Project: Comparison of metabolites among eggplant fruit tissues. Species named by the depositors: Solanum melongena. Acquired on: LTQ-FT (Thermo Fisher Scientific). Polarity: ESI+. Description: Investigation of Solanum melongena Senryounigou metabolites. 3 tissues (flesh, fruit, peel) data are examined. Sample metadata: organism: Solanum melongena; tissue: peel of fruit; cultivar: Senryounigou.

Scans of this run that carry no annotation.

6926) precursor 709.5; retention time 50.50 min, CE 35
595.4 14
596.5 10
597.5 100
598.6 31
691.7 5

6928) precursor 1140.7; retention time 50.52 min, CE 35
1010.6 3
1011.7 4
1053.8 4
1081.6 100
1082.6 52
1083.6 24
1084.7 5
1121.6 38
1122.6 21
1123.7 8

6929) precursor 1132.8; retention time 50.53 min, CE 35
665.4 4
1043.5 5
1101.5 100
1102.5 4

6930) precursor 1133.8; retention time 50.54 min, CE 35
1101.5 100
1102.5 58

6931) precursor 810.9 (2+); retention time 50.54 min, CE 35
665.9 13
666.7 9
680.1 53
681.1 10
722.4 9
736.7 100
737.6 10
787.9 11
788.8 14
793.6 7
1065.6 10
1164.6 16
1165.5 11
1221.6 8

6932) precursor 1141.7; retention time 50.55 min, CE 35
1010.5 5
1081.7 100
1082.7 69
1083.7 24
1084.7 6
1121.7 40
1122.7 23
1123.6 11
1124.7 4

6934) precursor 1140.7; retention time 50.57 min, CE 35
1010.5 6
1011.6 3
1053.6 4
1054.6 4
1081.7 100
1082.7 58
1083.7 21
1084.7 7
1111.6 3
1121.6 40
1122.7 23
1123.6 7

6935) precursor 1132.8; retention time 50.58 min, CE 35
665.4 4
1043.4 3
1101.5 100
1102.5 6

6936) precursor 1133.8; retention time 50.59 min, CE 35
1101.4 100
1102.5 56

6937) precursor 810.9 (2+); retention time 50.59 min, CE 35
665.9 11
680.1 63
680.9 13
722.4 15
723.2 10
736.6 100
737.6 16
788.1 13
994.7 7
1065.6 8
1164.5 26
1165.7 15
1221.6 10
1222.7 7

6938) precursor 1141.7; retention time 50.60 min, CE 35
1010.5 5
1053.6 4
1081.7 100
1082.7 60
1083.7 26
1084.6 9
1121.7 40
1122.6 25
1123.7 9

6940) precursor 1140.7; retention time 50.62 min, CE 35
1010.4 3
1054.6 3
1081.6 100
1082.7 59
1083.6 23
1084.7 7
1121.6 40
1122.6 21
1123.7 14

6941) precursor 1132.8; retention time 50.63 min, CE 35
1043.5 5
1101.5 100
1102.6 4

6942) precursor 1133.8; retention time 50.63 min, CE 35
1043.5 5
1101.5 100
1102.5 44

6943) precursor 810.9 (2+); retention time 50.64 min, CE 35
666.0 20
680.1 76
681.0 12
722.7 20
736.6 100
737.5 13
788.1 23
789.0 6
793.2 9
1065.5 12
1164.5 25
1165.6 13
1221.5 5
1222.6 6

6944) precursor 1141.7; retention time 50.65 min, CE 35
1010.5 4
1081.6 100
1082.6 64
1083.7 24
1084.7 7
1111.7 3
1121.7 37
1122.7 23
1123.7 10
1124.7 3

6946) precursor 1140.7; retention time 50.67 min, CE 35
1010.6 4
1053.6 5
1081.6 100
1082.7 61
1083.6 17
1084.6 7
1111.6 4
1121.6 39
1122.7 21
1123.7 8

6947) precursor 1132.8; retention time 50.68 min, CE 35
665.3 3
1043.4 4
1101.4 100
1102.4 7

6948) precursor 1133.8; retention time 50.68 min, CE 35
665.3 4
1101.4 100
1102.5 51

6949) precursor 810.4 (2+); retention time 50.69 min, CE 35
666.2 16
680.1 45
681.1 12
722.7 19
736.6 100
737.6 19
788.1 12
794.3 3
1065.6 10
1066.7 5
1164.4 11
1165.7 13
1221.5 7
1222.6 5

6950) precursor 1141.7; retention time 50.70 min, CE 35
1010.5 3
1053.6 4
1081.7 100
1082.7 55
1083.6 25
1084.7 8
1111.7 3
1121.7 37
1122.7 20
1123.6 9
1124.7 3

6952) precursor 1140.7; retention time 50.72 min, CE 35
1081.6 100
1082.7 59
1083.6 20
1084.7 6
1111.7 4
1121.7 36
1122.7 21
1123.7 7

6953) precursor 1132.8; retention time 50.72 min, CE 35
665.2 3
1043.5 4
1101.4 100
1102.6 5

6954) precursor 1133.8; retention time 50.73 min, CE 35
1101.4 100
1102.5 50

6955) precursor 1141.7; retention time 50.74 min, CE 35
1010.4 4
1011.8 3
1053.6 5
1081.7 100
1082.7 64
1083.6 24
1084.6 8
1121.7 41
1122.6 24
1123.7 11
1124.7 3

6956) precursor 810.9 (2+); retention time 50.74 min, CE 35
666.1 14
680.1 60
681.1 11
722.6 16
727.7 6
736.6 100
737.6 17
787.8 7
788.7 9
793.6 7
1065.5 8
1164.6 18
1165.7 12
1221.6 10

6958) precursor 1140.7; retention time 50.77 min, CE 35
1010.6 5
1053.7 4
1081.6 100
1082.6 60
1083.6 27
1084.6 8
1121.7 37
1122.6 27
1123.7 10

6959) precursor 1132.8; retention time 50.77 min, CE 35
1043.4 5
1101.4 100
1102.5 5

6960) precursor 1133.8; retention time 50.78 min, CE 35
1101.4 100
1102.5 50

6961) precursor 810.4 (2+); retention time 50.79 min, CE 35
666.1 27
680.0 100
681.0 21
722.7 30
736.4 83
737.1 98
738.1 10
788.1 25
793.2 12
994.5 15
1065.6 13
1164.5 26
1165.5 16
1221.7 13

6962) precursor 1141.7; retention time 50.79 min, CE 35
1010.8 4
1081.7 100
1082.7 52
1083.7 28
1084.7 7
1121.7 36
1122.7 24
1123.6 11
1124.7 4

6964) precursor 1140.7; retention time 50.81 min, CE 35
1010.6 6
1053.7 4
1081.6 100
1082.7 63
1083.6 21
1084.7 6
1121.6 48
1122.7 21
1123.8 10
1124.8 4

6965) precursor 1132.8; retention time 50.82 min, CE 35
1083.6 4
1101.4 100
1102.5 6

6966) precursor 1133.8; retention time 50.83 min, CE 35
1101.5 100
1102.5 44

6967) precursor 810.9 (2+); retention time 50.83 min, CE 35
665.8 16
666.6 12
680.1 91
680.9 21
722.6 26
723.7 11
736.4 100
737.1 72
737.9 11
788.1 24
1065.6 16
1164.7 29
1165.7 14
1221.5 11

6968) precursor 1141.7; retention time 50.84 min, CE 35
1011.5 3
1081.6 100
1082.6 56
1083.6 26
1084.7 7
1121.7 35
1122.7 21
1123.7 9
1124.8 4

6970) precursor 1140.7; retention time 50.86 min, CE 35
1010.5 4
1053.8 4
1081.6 100
1082.6 60
1083.7 25
1084.7 6
1121.7 38
1122.7 21
1123.7 8

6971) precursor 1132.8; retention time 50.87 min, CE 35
1043.4 4
1100.9 3
1101.5 100
1102.5 5

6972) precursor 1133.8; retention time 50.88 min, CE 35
1044.5 4
1100.9 8
1101.5 100
1102.6 58

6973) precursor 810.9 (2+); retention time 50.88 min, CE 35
666.1 22
680.1 84
680.9 15
722.3 13
723.0 18
727.8 11
736.4 93
737.1 100
788.1 22
793.3 15
1065.5 16
1164.6 36
1165.6 15
1221.6 10

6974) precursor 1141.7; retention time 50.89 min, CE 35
1010.6 5
1053.6 4
1081.7 100
1082.6 58
1083.7 23
1084.7 7
1121.6 35
1122.7 23
1123.6 11

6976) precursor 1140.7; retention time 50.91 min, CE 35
1010.6 3
1053.6 3
1081.6 100
1082.6 60
1083.6 23
1084.7 7
1121.7 39
1122.7 22
1123.7 10

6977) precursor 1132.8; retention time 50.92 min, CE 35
1043.5 6
1101.5 100
1102.5 6

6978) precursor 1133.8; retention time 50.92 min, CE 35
1101.5 100
1102.5 45
1103.3 3

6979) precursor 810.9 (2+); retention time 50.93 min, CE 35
666.1 13
680.1 50
680.9 8
722.3 7
723.1 11
727.6 7
736.6 100
737.6 13
788.0 7
788.7 9
1065.5 8
1164.5 16
1165.6 10
1221.7 8

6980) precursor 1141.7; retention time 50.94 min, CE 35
1010.6 5
1011.7 4
1081.7 100
1082.7 67
1083.6 25
1084.6 8
1121.7 42
1122.6 26
1123.7 10

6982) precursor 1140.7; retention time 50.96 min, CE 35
1010.6 5
1011.5 4
1053.6 4
1081.6 100
1082.7 55
1083.6 22
1084.8 4
1111.8 3
1121.6 36
1122.6 22
1123.6 9

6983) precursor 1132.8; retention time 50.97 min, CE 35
665.4 5
1043.4 4
1101.5 100
1102.6 4

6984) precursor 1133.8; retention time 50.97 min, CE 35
1101.4 100
1102.5 52

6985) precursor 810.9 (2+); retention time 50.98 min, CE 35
666.1 18
680.1 62
681.2 14
722.5 12
723.2 10
736.6 100
737.5 32
788.1 16
793.3 9
994.5 8
1065.4 11
1164.6 19
1165.6 15
1221.5 8

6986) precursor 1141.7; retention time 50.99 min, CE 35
1010.6 5
1053.6 4
1081.6 100
1082.7 60
1083.7 25
1084.6 8
1111.7 4
1121.7 38
1122.7 23
1123.7 12

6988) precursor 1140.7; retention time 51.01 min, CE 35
1011.7 3
1081.6 100
1082.7 60
1083.6 18
1084.7 7
1121.7 39
1122.6 23
1123.7 10

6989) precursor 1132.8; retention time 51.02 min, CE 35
1043.5 3
1100.8 4
1101.5 100
1102.6 6

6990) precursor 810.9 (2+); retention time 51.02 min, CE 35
665.9 7
666.7 9
679.8 34
680.5 41
722.6 11
736.6 100
737.5 26
788.2 16
789.0 6
793.7 11
1065.5 7
1164.5 17
1165.5 13
1221.6 8

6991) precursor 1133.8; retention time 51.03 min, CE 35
1043.5 4
1101.5 100
1102.5 44

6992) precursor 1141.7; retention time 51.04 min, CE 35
1010.6 4
1011.7 5
1054.7 3
1081.6 100
1082.6 65
1083.6 31
1084.6 8
1121.7 42
1122.6 24
1123.6 11
1124.8 4

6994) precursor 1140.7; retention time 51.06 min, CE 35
1010.6 3
1053.7 5
1081.6 100
1082.6 51
1083.7 20
1084.7 5
1121.6 32
1122.7 26
1123.7 9

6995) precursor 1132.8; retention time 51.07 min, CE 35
1100.8 5
1101.5 100
1102.4 4

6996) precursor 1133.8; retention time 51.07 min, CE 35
1101.4 100
1102.5 52

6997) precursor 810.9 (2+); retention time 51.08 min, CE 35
665.8 13
666.5 15
680.2 78
681.1 21
722.7 23
723.5 9
728.8 9
736.4 100
737.1 60
788.1 24
793.3 11
1164.6 25
1165.7 15
1221.9 9

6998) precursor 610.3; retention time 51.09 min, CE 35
174.1 4
195.2 15
236.2 8
365.3 12
366.4 4
368.4 7
397.2 100
398.3 21
436.2 10
437.3 4
448.2 91
449.3 27
577.3 28
578.4 10

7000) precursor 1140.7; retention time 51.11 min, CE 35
1010.6 5
1054.6 3
1081.7 100
1082.7 65
1083.6 24
1084.7 6
1121.7 40
1122.6 27
1123.6 8
1124.8 3

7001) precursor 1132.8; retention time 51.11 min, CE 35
1101.4 100
1102.7 4

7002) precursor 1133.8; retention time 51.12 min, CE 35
1043.5 3
1044.5 4
1101.5 100
1102.5 43

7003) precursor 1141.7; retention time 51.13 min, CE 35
1010.6 4
1081.6 100
1082.6 61
1083.6 28
1084.7 5
1121.6 39
1122.6 22
1123.7 11

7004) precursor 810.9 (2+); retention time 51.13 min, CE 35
666.1 14
679.8 32
680.5 27
722.6 11
723.3 6
736.7 100
737.6 22
788.1 14
793.6 10
1065.5 8
1066.5 6
1164.5 18
1165.4 6
1166.7 7

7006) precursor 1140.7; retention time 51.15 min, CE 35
1010.6 6
1053.7 3
1054.6 5
1081.6 100
1082.7 60
1083.7 23
1084.7 6
1121.7 32
1122.7 23
1123.7 7

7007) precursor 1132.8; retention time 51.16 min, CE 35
665.2 4
1043.3 4
1101.5 100
1102.5 6

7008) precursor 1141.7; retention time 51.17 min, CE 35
1010.7 5
1053.6 3
1081.6 100
1082.6 56
1083.6 21
1084.6 7
1121.7 36
1122.7 26
1123.7 13
1124.8 3

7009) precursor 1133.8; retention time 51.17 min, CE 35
1083.6 3
1100.9 4
1101.5 100
1102.5 54

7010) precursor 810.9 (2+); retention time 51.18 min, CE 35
666.1 11
680.2 68
722.4 10
723.1 11
727.7 8
736.6 100
737.6 12
787.9 10
788.5 9
793.1 8
1065.5 10
1164.5 16
1165.5 14
1221.6 9

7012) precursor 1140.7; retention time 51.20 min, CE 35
1010.6 5
1011.7 3
1053.6 4
1081.6 100
1082.6 53
1083.7 22
1084.6 5
1111.5 3
1121.6 39
1122.6 23
1123.6 8
1124.6 3

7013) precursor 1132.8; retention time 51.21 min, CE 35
665.4 3
1043.5 5
1101.4 100
1102.5 9

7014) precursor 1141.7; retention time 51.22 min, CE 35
1010.6 4
1011.7 3
1053.7 3
1081.6 100
1082.7 61
1083.7 25
1084.7 7
1111.7 3
1121.7 40
1122.7 27
1123.8 7

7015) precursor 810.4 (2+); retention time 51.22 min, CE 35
666.1 15
666.9 6
679.8 39
680.6 32
722.6 14
736.6 100
737.5 17
787.9 13
788.7 9
793.7 6
1065.6 10
1164.6 19
1165.6 12
1221.6 7

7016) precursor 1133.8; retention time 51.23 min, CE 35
1101.4 100
1102.5 46

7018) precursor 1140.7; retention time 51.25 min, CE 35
1010.5 5
1011.7 3
1053.7 4
1081.6 100
1082.7 56
1083.7 21
1084.7 6
1121.7 33
1122.6 24
1123.7 9
1124.6 3

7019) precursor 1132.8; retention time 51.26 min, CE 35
1043.6 5
1101.4 100
1102.4 8

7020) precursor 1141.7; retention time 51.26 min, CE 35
1010.7 4
1081.6 100
1082.7 59
1083.7 24
1084.6 8
1121.7 40
1122.7 24
1123.7 10

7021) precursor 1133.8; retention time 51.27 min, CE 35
1101.4 100
1102.5 41

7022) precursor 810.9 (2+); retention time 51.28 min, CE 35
666.1 26
667.0 10
680.1 90
681.0 23
722.4 10
736.3 100
737.1 97
788.1 22
793.0 16
1065.3 15
1164.6 27
1165.5 16
1221.5 12
1222.6 14

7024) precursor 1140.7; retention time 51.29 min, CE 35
1010.6 6
1053.6 3
1081.6 100
1082.6 53
1083.7 22
1084.7 6
1121.7 33
1122.7 21
1123.7 9
1124.8 3

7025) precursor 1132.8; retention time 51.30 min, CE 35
665.4 4
1043.4 3
1101.5 100
1102.6 4

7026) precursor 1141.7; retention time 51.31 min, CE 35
1010.6 4
1011.7 3
1081.7 100
1082.7 56
1083.6 26
1084.7 8
1121.7 34
1122.7 27
1123.6 10

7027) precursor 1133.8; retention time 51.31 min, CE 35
1043.5 3
1101.5 100
1102.6 51

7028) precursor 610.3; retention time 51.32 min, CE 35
195.2 16
236.1 8
365.2 12
366.3 5
368.2 10
369.4 5
396.3 6
397.2 97
398.3 27
436.2 14
448.2 100
449.2 23
577.3 21
578.4 9

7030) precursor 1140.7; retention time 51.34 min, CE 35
1010.6 4
1053.5 3
1081.7 100
1082.6 58
1083.6 24
1084.6 6
1111.7 4
1121.7 38
1122.7 21
1123.7 9

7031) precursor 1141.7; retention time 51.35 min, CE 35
1010.6 5
1053.6 3
1081.6 100
1082.7 56
1083.7 27
1084.7 7
1121.7 33
1122.7 24
1123.7 9

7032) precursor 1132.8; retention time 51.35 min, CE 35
1043.5 3
1101.4 100
1102.4 8

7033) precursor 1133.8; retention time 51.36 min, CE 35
1101.5 100
1102.5 54

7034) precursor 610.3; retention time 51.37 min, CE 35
195.1 14
236.1 8
365.2 15
368.2 10
369.2 5
396.5 9
397.3 98
398.3 24
436.2 10
448.3 100
449.3 21
577.2 26
578.3 8
592.3 6
